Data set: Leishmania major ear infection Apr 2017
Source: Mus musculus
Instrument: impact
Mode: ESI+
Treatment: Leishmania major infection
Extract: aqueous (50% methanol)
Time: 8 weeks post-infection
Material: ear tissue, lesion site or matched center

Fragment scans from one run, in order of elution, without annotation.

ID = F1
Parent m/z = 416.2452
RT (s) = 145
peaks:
86.103 / 100
84.088 / 85
129.109 / 44
84.052 / 39
120.086 / 34
110.078 / 31
145.056 / 28
202.108 / 18
81.076 / 16
127.096 / 16
159.098 / 13
136.083 / 10
183.154 / 10
102.095 / 10
95.064 / 10
197.135 / 10
226.157 / 10
155.088 / 9

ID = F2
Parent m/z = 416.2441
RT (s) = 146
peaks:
86.103 / 100
84.088 / 62
120.089 / 41
84.050 / 24
202.110 / 17
159.095 / 15
129.108 / 15
145.054 / 14
81.076 / 14
201.126 / 13
132.087 / 13
110.075 / 11
99.051 / 11
130.071 / 10
183.114 / 10
127.054 / 10
87.107 / 9
158.102 / 9

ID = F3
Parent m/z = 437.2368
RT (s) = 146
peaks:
437.239 / 100
86.103 / 74
84.088 / 58
120.087 / 49
129.109 / 32
110.077 / 24
84.051 / 15
195.117 / 14
104.059 / 13
147.049 / 11
103.063 / 9
116.077 / 8
88.045 / 8
126.061 / 7
199.076 / 7
384.202 / 7
160.106 / 7
91.059 / 7

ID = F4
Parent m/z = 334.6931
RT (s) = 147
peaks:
84.087 / 100
120.085 / 84
86.103 / 70
103.061 / 21
129.106 / 20
84.051 / 16
136.078 / 15
180.119 / 14
242.195 / 13
110.075 / 12
213.092 / 11
105.055 / 10
333.182 / 10
146.072 / 9
121.092 / 9
171.080 / 9
191.125 / 9
85.038 / 9

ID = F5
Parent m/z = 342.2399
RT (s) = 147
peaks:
229.158 / 100
86.103 / 63
342.242 / 27
129.108 / 20
110.078 / 17
136.080 / 15
259.092 / 15
84.089 / 14
208.097 / 14
120.088 / 13
164.077 / 12
95.049 / 11
163.070 / 11
109.069 / 10
110.102 / 10
152.061 / 10
245.127 / 10
139.133 / 9

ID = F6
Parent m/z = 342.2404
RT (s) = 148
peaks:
86.102 / 100
229.160 / 61
342.239 / 35
230.155 / 31
192.064 / 28
84.052 / 24
110.072 / 24
130.073 / 23
211.149 / 23
132.088 / 20
164.078 / 19
146.017 / 18
121.047 / 17
87.108 / 16
123.079 / 16
85.073 / 15
219.131 / 15
252.124 / 14

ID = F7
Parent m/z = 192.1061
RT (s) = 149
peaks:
192.107 / 100
150.095 / 31
108.088 / 18
149.090 / 17
134.066 / 12
91.061 / 11
174.094 / 8
132.088 / 5
106.072 / 5
107.055 / 4
117.053 / 3
122.067 / 3
175.101 / 3
135.066 / 3
148.076 / 3
107.080 / 3
118.069 / 2
122.102 / 2

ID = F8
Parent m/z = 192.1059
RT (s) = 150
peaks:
192.106 / 100
150.097 / 63
149.088 / 24
108.086 / 17
91.060 / 16
106.071 / 11
107.080 / 11
118.071 / 10
134.065 / 9
122.106 / 7
117.070 / 6
106.091 / 4
145.037 / 4
137.018 / 4
105.080 / 4
132.046 / 4
164.114 / 3
86.011 / 3

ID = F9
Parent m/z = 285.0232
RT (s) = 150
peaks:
108.050 / 100
92.057 / 98
156.016 / 46
110.068 / 23
130.021 / 16
93.056 / 9
285.024 / 7
132.021 / 6
80.054 / 5
84.087 / 5
120.063 / 5
239.107 / 5
130.077 / 4
219.056 / 4
239.949 / 4
107.055 / 3
96.049 / 3
183.041 / 3

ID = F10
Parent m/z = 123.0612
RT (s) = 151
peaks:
123.061 / 100
80.059 / 40
78.041 / 16
95.054 / 11
107.033 / 11
99.015 / 11
96.041 / 10
97.014 / 10
80.998 / 9
81.062 / 9
114.047 / 8
116.037 / 8
106.033 / 8
99.957 / 4

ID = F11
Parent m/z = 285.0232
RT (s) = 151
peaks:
92.056 / 100
108.051 / 83
156.016 / 27
110.065 / 15
80.056 / 10
93.062 / 6
130.021 / 6
157.016 / 4
109.053 / 3
285.024 / 3
120.061 / 3
249.118 / 2
235.129 / 1
81.056 / 1
97.011 / 1
109.094 / 1
180.009 / 1
143.100 / 1

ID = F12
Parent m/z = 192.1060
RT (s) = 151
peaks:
192.107 / 100
150.096 / 25
108.085 / 18
107.079 / 15
134.069 / 9
149.087 / 8
147.032 / 7
107.055 / 5
118.073 / 5
91.057 / 4
130.074 / 4
114.076 / 4
182.084 / 4
179.076 / 3
106.073 / 3
178.923 / 3
128.057 / 3
80.056 / 3

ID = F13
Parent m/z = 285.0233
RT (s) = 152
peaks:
92.056 / 100
108.051 / 76
156.016 / 33
110.066 / 18
80.057 / 11
93.060 / 9
130.022 / 6
285.025 / 6
120.060 / 4
109.053 / 4
132.016 / 2
157.020 / 1
111.065 / 1
158.009 / 1
133.084 / 1

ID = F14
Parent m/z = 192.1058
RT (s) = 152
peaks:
192.107 / 100
149.088 / 29
150.096 / 27
120.088 / 22
122.068 / 20
134.064 / 19
107.080 / 16
135.048 / 15
91.059 / 15
181.079 / 13
90.956 / 13
106.072 / 12
92.058 / 10
107.056 / 10
103.061 / 10
108.052 / 10
83.067 / 9
185.982 / 9

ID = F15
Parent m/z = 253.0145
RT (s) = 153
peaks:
177.015 / 100
207.991 / 15
159.007 / 13
253.014 / 12
164.024 / 10
139.976 / 6
235.979 / 6
168.015 / 6
178.022 / 6
235.947 / 6
191.037 / 5
196.014 / 5
95.030 / 4
234.947 / 4
212.935 / 4
81.042 / 4
124.042 / 4
176.982 / 4

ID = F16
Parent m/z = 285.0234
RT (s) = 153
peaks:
92.056 / 100
108.051 / 88
156.016 / 30
110.066 / 17
80.057 / 11
130.020 / 9
285.025 / 8
93.060 / 7
157.021 / 4
120.063 / 4
109.054 / 3
184.083 / 2
158.013 / 2
111.070 / 1

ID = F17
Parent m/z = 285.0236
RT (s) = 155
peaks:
108.049 / 100
92.057 / 91
156.016 / 33
110.066 / 21
130.019 / 14
179.014 / 14
236.997 / 13
80.058 / 10
152.004 / 9
93.063 / 8
238.001 / 8
195.970 / 7
94.079 / 7
166.016 / 6
109.050 / 6
157.083 / 6
153.016 / 5
177.018 / 5

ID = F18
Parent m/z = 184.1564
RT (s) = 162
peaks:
156.140 / 100
157.153 / 30
100.079 / 30
184.159 / 29
85.071 / 25
98.991 / 25
153.108 / 20
132.971 / 17
170.973 / 16
102.963 / 14
96.997 / 12
82.072 / 7

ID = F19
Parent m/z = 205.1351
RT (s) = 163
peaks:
205.135 / 100
178.123 / 36
94.076 / 11
114.976 / 5
85.054 / 4

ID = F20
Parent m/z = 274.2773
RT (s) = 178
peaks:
274.275 / 100
88.083 / 29
102.097 / 28
256.271 / 13
158.938 / 13
234.953 / 13
132.002 / 8
190.033 / 8
206.908 / 8
85.110 / 7
148.088 / 7
96.096 / 7
167.927 / 7
93.084 / 6
104.967 / 6
120.092 / 6
149.016 / 6
252.956 / 6

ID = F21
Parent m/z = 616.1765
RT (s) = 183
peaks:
498.150 / 100
557.163 / 61
616.177 / 56
497.143 / 44
499.154 / 31
558.167 / 23
483.130 / 11
496.153 / 10
484.135 / 9
559.166 / 6
500.159 / 6
614.182 / 5
555.164 / 5
495.150 / 3
482.128 / 3
468.103 / 3
469.114 / 2
471.125 / 2

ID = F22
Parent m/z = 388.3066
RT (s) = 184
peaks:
85.035 / 100
153.008 / 19
103.044 / 17
121.018 / 17
171.017 / 15
135.056 / 13
138.991 / 12
178.127 / 12
311.222 / 11
189.024 / 11
83.058 / 11
229.110 / 11
205.156 / 10
322.389 / 9
240.108 / 9
168.085 / 8
107.092 / 8
232.881 / 8

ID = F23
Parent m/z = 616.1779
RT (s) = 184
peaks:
498.150 / 100
616.177 / 73
557.165 / 66
497.143 / 41
499.153 / 38
558.168 / 28
483.126 / 12
496.152 / 9
484.134 / 7
500.157 / 6
614.178 / 5
559.172 / 5
555.165 / 3
468.104 / 3
470.110 / 3
482.120 / 3
495.139 / 2
556.166 / 2

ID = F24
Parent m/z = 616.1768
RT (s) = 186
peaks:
498.151 / 100
557.165 / 64
616.177 / 60
499.154 / 35
497.144 / 35
558.167 / 23
483.126 / 11
496.155 / 5
484.128 / 5
500.155 / 4
555.171 / 4
614.181 / 4
482.119 / 3
495.147 / 3
559.175 / 3
468.104 / 2
469.113 / 2
485.136 / 2

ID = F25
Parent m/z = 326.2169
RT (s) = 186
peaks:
81.076 / 100
93.076 / 24
79.062 / 19
95.092 / 18
219.125 / 13
107.093 / 12
121.106 / 11
133.012 / 10
168.990 / 10
82.083 / 10
98.993 / 9
241.066 / 8
229.133 / 8
250.998 / 8
114.955 / 7
193.013 / 7
154.062 / 6
93.043 / 6

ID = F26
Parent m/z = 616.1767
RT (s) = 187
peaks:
498.151 / 100
557.165 / 62
616.178 / 52
497.143 / 37
499.154 / 31
558.170 / 19
483.128 / 11
496.151 / 7
484.133 / 6
500.157 / 5
555.167 / 5
614.184 / 4
482.122 / 3
559.176 / 3
495.148 / 2
468.105 / 2
556.173 / 2
470.116 / 2

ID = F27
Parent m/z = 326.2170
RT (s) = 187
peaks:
81.077 / 100
79.063 / 36
95.093 / 32
93.072 / 25
149.137 / 22
124.008 / 19
121.107 / 17
161.099 / 14
116.974 / 14
82.083 / 13
263.906 / 12
159.013 / 10
192.119 / 10
236.247 / 9
205.054 / 9
107.092 / 8
153.076 / 8
91.062 / 8

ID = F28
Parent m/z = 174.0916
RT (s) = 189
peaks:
95.015 / 100
144.988 / 27
151.076 / 27
132.008 / 26
99.006 / 25
82.071 / 21
77.016 / 20
145.015 / 18
159.981 / 18
94.952 / 16
131.979 / 16
148.951 / 16
143.080 / 16
145.075 / 16
150.977 / 16
117.020 / 15
142.986 / 15
145.091 / 15

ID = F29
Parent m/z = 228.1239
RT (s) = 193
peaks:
217.118 / 100
194.074 / 71
176.061 / 35
218.073 / 35
158.054 / 27
209.103 / 22
226.125 / 16
192.097 / 15
198.037 / 13
202.094 / 12
140.043 / 11
200.066 / 9
183.090 / 9
212.014 / 9
199.043 / 9
161.032 / 8
181.029 / 8
118.971 / 7

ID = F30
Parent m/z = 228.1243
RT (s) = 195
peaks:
217.118 / 100
194.074 / 81
218.074 / 33
200.065 / 33
158.053 / 31
197.100 / 23
176.066 / 22
192.096 / 20
217.053 / 18
156.053 / 16
118.972 / 16
170.069 / 16
114.038 / 15
155.093 / 15
168.138 / 15
183.235 / 14
137.973 / 14
182.016 / 14

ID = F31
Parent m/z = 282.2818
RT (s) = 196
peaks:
282.283 / 100
235.000 / 83
239.945 / 32
104.111 / 29
91.052 / 25
96.083 / 23
149.017 / 21
125.008 / 20
139.037 / 18
252.272 / 17
262.267 / 16
191.190 / 15
264.269 / 15
201.926 / 15
249.096 / 15
250.952 / 15
236.996 / 14
80.063 / 14

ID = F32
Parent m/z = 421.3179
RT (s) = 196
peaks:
376.261 / 100
377.265 / 33
292.203 / 22
302.188 / 15
293.193 / 12
421.317 / 11
209.134 / 9
125.077 / 9
394.270 / 8
275.182 / 8
126.061 / 8
218.130 / 8
208.152 / 8
358.246 / 2
86.107 / 2
373.173 / 2
85.035 / 2
176.103 / 2

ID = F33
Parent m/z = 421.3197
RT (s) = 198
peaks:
376.261 / 100
85.036 / 32
377.264 / 20
292.207 / 17
208.145 / 16
302.190 / 12
209.134 / 12
394.273 / 10
125.077 / 9
275.179 / 8
293.190 / 8
79.062 / 7
218.134 / 7
421.315 / 7
219.116 / 6
144.108 / 5
126.062 / 5
191.122 / 4

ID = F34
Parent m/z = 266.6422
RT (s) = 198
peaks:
190.965 / 100
172.955 / 75
86.103 / 73
104.112 / 62
125.006 / 59
184.079 / 53
154.945 / 52
216.982 / 48
136.936 / 47
240.103 / 42
118.928 / 33
198.972 / 33
87.107 / 29
98.989 / 29
81.077 / 20
246.988 / 19
180.959 / 19
95.090 / 18

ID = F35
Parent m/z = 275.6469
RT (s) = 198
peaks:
104.113 / 100
184.077 / 84
136.936 / 51
125.006 / 50
86.103 / 28
172.953 / 26
180.959 / 26
190.966 / 23
154.948 / 23
131.005 / 22
81.078 / 21
162.956 / 21
199.975 / 21
93.077 / 20
102.099 / 19
126.011 / 18
167.029 / 18
91.060 / 15

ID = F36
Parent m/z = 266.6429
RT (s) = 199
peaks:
190.968 / 100
104.113 / 93
184.078 / 85
154.947 / 80
86.103 / 77
136.937 / 59
172.956 / 52
125.005 / 46
198.972 / 37
118.926 / 36
180.962 / 34
216.983 / 30
112.998 / 17
102.932 / 16
228.984 / 14
98.989 / 13
162.950 / 13
210.975 / 12

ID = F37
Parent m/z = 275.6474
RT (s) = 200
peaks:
104.113 / 100
81.078 / 79
184.078 / 71
240.107 / 52
125.005 / 52
234.952 / 38
154.947 / 35
216.984 / 34
199.942 / 34
136.937 / 33
214.948 / 32
172.957 / 30
86.102 / 28
83.095 / 27
93.078 / 24
149.017 / 24
190.967 / 23
196.933 / 21

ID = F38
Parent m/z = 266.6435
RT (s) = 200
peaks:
104.114 / 100
190.968 / 100
184.078 / 76
172.957 / 73
136.937 / 68
125.006 / 61
154.946 / 56
86.104 / 56
216.979 / 47
198.971 / 38
131.007 / 32
180.962 / 24
112.996 / 20
98.989 / 17
118.926 / 16
149.017 / 15
105.116 / 15
167.029 / 12

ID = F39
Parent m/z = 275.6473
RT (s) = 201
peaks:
184.078 / 100
81.078 / 56
125.008 / 54
86.103 / 50
95.091 / 46
190.964 / 33
104.113 / 29
172.954 / 28
234.958 / 27
112.993 / 21
154.943 / 20
79.060 / 19
199.937 / 18
131.006 / 16
180.961 / 16
185.931 / 15
119.089 / 15
107.093 / 15

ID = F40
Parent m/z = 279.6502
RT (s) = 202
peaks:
184.077 / 100
86.104 / 71
136.936 / 62
172.958 / 60
125.005 / 57
154.949 / 56
104.113 / 41
190.967 / 41
240.103 / 30
98.990 / 29
216.980 / 25
198.968 / 23
118.927 / 22
181.029 / 18
79.063 / 17
180.962 / 16
81.078 / 15
166.069 / 13

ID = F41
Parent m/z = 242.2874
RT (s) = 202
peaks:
242.288 / 100
85.109 / 13
116.012 / 5
93.076 / 4
194.926 / 4
156.073 / 3
119.091 / 3
129.044 / 3
197.909 / 3
153.003 / 3
202.957 / 3
94.059 / 3
98.993 / 3
115.055 / 3
187.153 / 3
154.947 / 3
190.069 / 3
92.993 / 2

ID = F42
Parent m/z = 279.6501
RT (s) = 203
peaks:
172.957 / 100
184.078 / 99
190.967 / 93
104.113 / 90
125.006 / 87
86.103 / 85
136.937 / 68
154.947 / 60
216.980 / 42
198.970 / 35
79.062 / 34
118.926 / 28
95.091 / 27
240.103 / 27
112.998 / 25
81.077 / 22
228.982 / 20
180.961 / 17

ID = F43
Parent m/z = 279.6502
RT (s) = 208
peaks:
190.968 / 100
172.957 / 93
104.113 / 89
86.104 / 87
154.946 / 62
184.078 / 59
216.981 / 51
81.077 / 42
136.935 / 41
125.006 / 37
180.964 / 31
95.094 / 30
198.971 / 26
118.927 / 26
98.990 / 24
112.996 / 23
131.009 / 21
167.029 / 19

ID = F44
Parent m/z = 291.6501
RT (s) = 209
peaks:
104.114 / 100
184.078 / 68
86.103 / 53
190.968 / 42
172.958 / 38
216.981 / 37
136.937 / 36
125.006 / 35
198.971 / 35
154.947 / 31
91.062 / 29
79.062 / 24
118.927 / 22
112.997 / 21
98.989 / 15
228.982 / 15
162.953 / 15
180.962 / 13

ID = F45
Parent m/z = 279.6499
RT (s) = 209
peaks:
104.114 / 100
190.967 / 92
184.077 / 85
86.104 / 61
136.935 / 60
154.947 / 55
172.957 / 51
216.985 / 44
198.972 / 40
125.005 / 35
149.018 / 26
180.960 / 26
81.077 / 25
112.997 / 20
228.985 / 17
79.063 / 16
139.035 / 16
98.991 / 13

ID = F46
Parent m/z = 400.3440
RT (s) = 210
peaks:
85.036 / 100
400.343 / 14
398.243 / 11
84.088 / 5
144.107 / 4
86.039 / 4
341.269 / 3
239.239 / 1
342.280 / 1
95.091 / 1
103.048 / 1
184.077 / 1

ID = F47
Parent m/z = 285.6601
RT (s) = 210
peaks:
172.957 / 100
104.113 / 96
184.078 / 89
154.947 / 62
190.966 / 62
86.104 / 61
136.935 / 51
228.980 / 45
125.005 / 41
98.988 / 20
112.994 / 19
149.018 / 17
217.989 / 16
162.951 / 15
180.960 / 15
198.974 / 15
218.012 / 12
216.983 / 12

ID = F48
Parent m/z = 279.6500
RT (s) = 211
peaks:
172.956 / 100
190.968 / 100
154.946 / 91
136.936 / 79
86.104 / 62
104.114 / 60
184.078 / 57
180.962 / 33
125.004 / 29
118.927 / 28
198.972 / 23
216.987 / 23
228.981 / 22
149.019 / 20
217.990 / 20
81.076 / 19
139.038 / 15
181.030 / 11

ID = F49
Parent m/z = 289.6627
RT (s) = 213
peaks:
104.114 / 100
86.104 / 88
184.077 / 79
216.982 / 50
172.955 / 50
190.967 / 49
154.947 / 43
125.005 / 36
131.007 / 32
91.060 / 31
136.936 / 27
118.925 / 19
98.992 / 17
180.964 / 15
112.998 / 15
198.973 / 14
105.052 / 14
79.062 / 13

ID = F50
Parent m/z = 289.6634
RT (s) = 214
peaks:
184.077 / 100
86.103 / 77
104.113 / 76
172.957 / 70
125.006 / 69
190.967 / 55
136.938 / 50
154.947 / 49
216.982 / 42
112.997 / 33
149.018 / 23
131.006 / 22
98.991 / 21
91.061 / 17
180.963 / 16
118.926 / 16
198.969 / 15
93.076 / 15

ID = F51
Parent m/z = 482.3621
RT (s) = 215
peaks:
86.104 / 100
125.006 / 93
104.113 / 88
184.077 / 82
482.361 / 45
98.991 / 21
339.293 / 14
105.117 / 7
87.106 / 7
480.345 / 5
143.015 / 4
166.068 / 4
340.294 / 3
185.077 / 3
308.300 / 3
126.008 / 2
117.000 / 2
181.029 / 2

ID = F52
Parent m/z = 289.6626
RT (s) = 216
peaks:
104.113 / 100
184.078 / 67
136.936 / 64
190.966 / 55
172.956 / 48
216.981 / 41
125.005 / 35
86.104 / 24
210.970 / 20
198.971 / 18
180.963 / 16
154.943 / 16
81.078 / 15
118.926 / 15
93.077 / 14
228.981 / 14
208.974 / 13
139.038 / 12

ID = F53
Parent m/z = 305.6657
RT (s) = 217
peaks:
104.113 / 100
86.103 / 94
184.077 / 87
190.967 / 85
136.936 / 76
154.945 / 62
172.958 / 58
198.970 / 50
91.061 / 43
125.005 / 42
216.983 / 36
180.964 / 36
305.667 / 34
118.926 / 30
79.062 / 30
228.984 / 25
131.005 / 25
149.015 / 21

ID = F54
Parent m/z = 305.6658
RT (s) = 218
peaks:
184.078 / 100
190.968 / 84
104.114 / 69
136.937 / 67
172.956 / 65
154.946 / 60
86.104 / 55
125.006 / 54
216.982 / 48
91.061 / 35
305.670 / 29
198.975 / 24
180.961 / 22
112.998 / 21
79.061 / 19
118.926 / 17
228.982 / 16
105.075 / 16

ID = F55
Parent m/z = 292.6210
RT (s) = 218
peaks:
190.966 / 100
172.956 / 86
154.947 / 83
136.938 / 76
104.113 / 50
86.103 / 30
91.061 / 25
118.926 / 25
184.079 / 25
180.963 / 23
216.982 / 20
79.060 / 17
228.981 / 16
240.104 / 16
192.968 / 16
125.002 / 14
210.974 / 14
198.965 / 12

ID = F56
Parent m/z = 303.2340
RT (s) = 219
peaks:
91.061 / 100
154.946 / 66
105.076 / 62
79.062 / 50
190.967 / 50
184.078 / 48
172.959 / 45
131.091 / 42
81.078 / 42
104.113 / 41
136.937 / 37
86.103 / 33
93.076 / 28
95.092 / 25
117.075 / 25
119.091 / 24
129.074 / 23
198.972 / 22

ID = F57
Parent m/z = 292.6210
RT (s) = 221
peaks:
154.946 / 100
190.966 / 94
136.936 / 72
172.957 / 68
104.114 / 32
79.062 / 25
184.078 / 25
98.992 / 22
118.928 / 21
91.061 / 20
95.092 / 15
228.987 / 15
210.973 / 14
88.046 / 14
81.077 / 12
180.965 / 11
105.052 / 11
86.104 / 10

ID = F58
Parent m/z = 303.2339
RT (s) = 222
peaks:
91.061 / 100
136.936 / 90
172.956 / 83
190.967 / 83
154.947 / 82
105.077 / 47
104.114 / 45
81.077 / 44
93.077 / 37
117.078 / 36
118.927 / 36
184.077 / 36
119.092 / 32
95.093 / 32
125.005 / 31
198.973 / 28
129.077 / 25
79.061 / 23

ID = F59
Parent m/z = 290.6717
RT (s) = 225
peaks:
190.967 / 100
154.946 / 92
172.957 / 65
136.935 / 30
118.926 / 30
184.078 / 21
228.982 / 18
88.044 / 12
86.104 / 10
174.992 / 10
198.976 / 10
104.113 / 9
192.957 / 9
93.077 / 9
208.943 / 9
263.105 / 8
81.079 / 7
102.931 / 7

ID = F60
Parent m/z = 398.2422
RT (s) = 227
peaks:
398.243 / 100
172.956 / 15
136.943 / 11
246.927 / 10
85.037 / 10
118.926 / 8
187.080 / 8
261.084 / 7
98.992 / 7
126.096 / 7
181.014 / 7
82.069 / 6
157.023 / 6
134.982 / 6
340.019 / 6
357.240 / 6
275.142 / 6
190.969 / 5

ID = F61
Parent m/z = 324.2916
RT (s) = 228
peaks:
172.958 / 100
95.091 / 60
154.947 / 55
81.080 / 51
125.007 / 51
93.075 / 46
91.060 / 45
136.937 / 32
190.964 / 31
190.943 / 23
107.093 / 22
186.225 / 17
131.007 / 17
210.974 / 17
140.989 / 16
104.116 / 16
228.921 / 16
181.059 / 15

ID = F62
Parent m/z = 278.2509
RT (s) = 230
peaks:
81.077 / 100
95.092 / 90
190.967 / 71
93.076 / 58
172.955 / 56
154.947 / 49
136.936 / 39
149.026 / 25
228.984 / 23
261.222 / 22
278.251 / 18
83.092 / 18
105.077 / 18
79.060 / 15
133.108 / 14
145.105 / 12
243.214 / 12
83.056 / 11

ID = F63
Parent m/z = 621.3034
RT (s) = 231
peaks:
98.990 / 100
361.274 / 74
91.061 / 72
105.077 / 68
79.062 / 60
93.076 / 54
81.077 / 46
119.092 / 43
95.092 / 33
619.436 / 29
155.016 / 23
173.024 / 20
185.137 / 19
104.113 / 18
143.091 / 18
117.078 / 16
81.040 / 16
133.105 / 14

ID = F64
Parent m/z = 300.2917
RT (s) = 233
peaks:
172.956 / 100
154.946 / 77
190.966 / 58
282.283 / 53
136.936 / 46
88.047 / 39
205.940 / 24
233.086 / 21
81.077 / 19
259.832 / 19
104.113 / 18
95.095 / 18
184.081 / 18
283.273 / 17
293.985 / 17
286.036 / 16
173.924 / 15
138.987 / 15

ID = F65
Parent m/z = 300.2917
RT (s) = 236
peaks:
190.965 / 100
172.956 / 67
154.947 / 29
136.936 / 28
95.094 / 25
210.973 / 25
81.077 / 23
192.956 / 17
125.007 / 17
140.001 / 16
135.890 / 13
137.027 / 13
137.000 / 13
270.112 / 11
118.912 / 11
88.047 / 11
155.045 / 11
232.010 / 11

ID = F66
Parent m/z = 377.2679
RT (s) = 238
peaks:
377.266 / 100
105.050 / 7
135.088 / 6
129.054 / 6
167.026 / 6
132.983 / 5
204.190 / 5
91.058 / 5
135.124 / 5
152.984 / 5
337.198 / 5
156.091 / 5
303.222 / 5
133.072 / 5
181.977 / 5
119.023 / 5
190.010 / 5
95.093 / 5

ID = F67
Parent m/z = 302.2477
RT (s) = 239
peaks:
172.958 / 100
154.946 / 96
190.966 / 84
91.062 / 46
136.938 / 42
228.981 / 40
119.092 / 26
192.964 / 25
210.968 / 25
93.077 / 20
109.110 / 19
83.097 / 17
117.074 / 17
155.043 / 17
212.982 / 16
228.935 / 15
250.056 / 15
164.029 / 15

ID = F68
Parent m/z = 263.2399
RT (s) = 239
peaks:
81.077 / 100
263.240 / 45
95.092 / 43
93.075 / 17
109.104 / 15
123.125 / 13
119.093 / 13
97.073 / 12
79.059 / 12
91.060 / 12
135.124 / 11
133.076 / 9
121.109 / 8
134.107 / 8
125.014 / 7
85.070 / 7
228.122 / 7
122.106 / 6

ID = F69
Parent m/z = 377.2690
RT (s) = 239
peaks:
377.266 / 100
81.079 / 16
105.077 / 14
172.956 / 12
292.205 / 11
93.077 / 9
269.206 / 9
120.097 / 8
135.119 / 8
148.984 / 7
91.062 / 7
119.040 / 7
121.111 / 7
133.072 / 7
342.869 / 7
105.049 / 6
135.062 / 6
162.000 / 6

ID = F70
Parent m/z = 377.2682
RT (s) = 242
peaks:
311.194 / 100
329.201 / 67
377.264 / 36
79.064 / 25
81.079 / 24
185.082 / 17
330.239 / 17
194.054 / 16
265.113 / 16
169.111 / 15
177.976 / 15
165.009 / 14
91.062 / 14
147.116 / 14
174.063 / 14
166.017 / 13
187.149 / 13
119.021 / 12

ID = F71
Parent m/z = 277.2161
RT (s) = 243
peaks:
81.077 / 100
95.092 / 59
83.092 / 51
109.107 / 27
79.062 / 24
93.077 / 23
175.153 / 20
105.076 / 19
263.237 / 19
121.107 / 14
86.067 / 13
245.230 / 13
163.158 / 13
133.108 / 12
123.120 / 11
153.130 / 11
119.094 / 10
100.082 / 9

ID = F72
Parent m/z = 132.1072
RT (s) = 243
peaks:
86.103 / 100
115.972 / 28
106.025 / 24
95.917 / 14
107.019 / 12
97.016 / 10
97.034 / 9
90.006 / 9
120.959 / 7
88.011 / 6
89.007 / 6
98.013 / 5

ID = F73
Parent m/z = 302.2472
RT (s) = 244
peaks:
302.244 / 100
95.092 / 23
105.077 / 23
190.970 / 21
154.947 / 18
131.095 / 15
118.928 / 14
172.959 / 14
256.098 / 14
140.997 / 13
85.071 / 13
139.042 / 13
145.853 / 13
171.123 / 13
204.101 / 13
201.938 / 12
147.005 / 12
300.294 / 12

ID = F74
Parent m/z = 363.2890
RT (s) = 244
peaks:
363.290 / 100
361.271 / 15
338.240 / 14
235.004 / 11
84.966 / 9
128.010 / 9
227.059 / 9
337.213 / 9
336.220 / 8
140.991 / 8
317.199 / 8
96.090 / 8
110.000 / 8
174.085 / 8
155.004 / 7
115.985 / 7
302.254 / 7
352.228 / 7
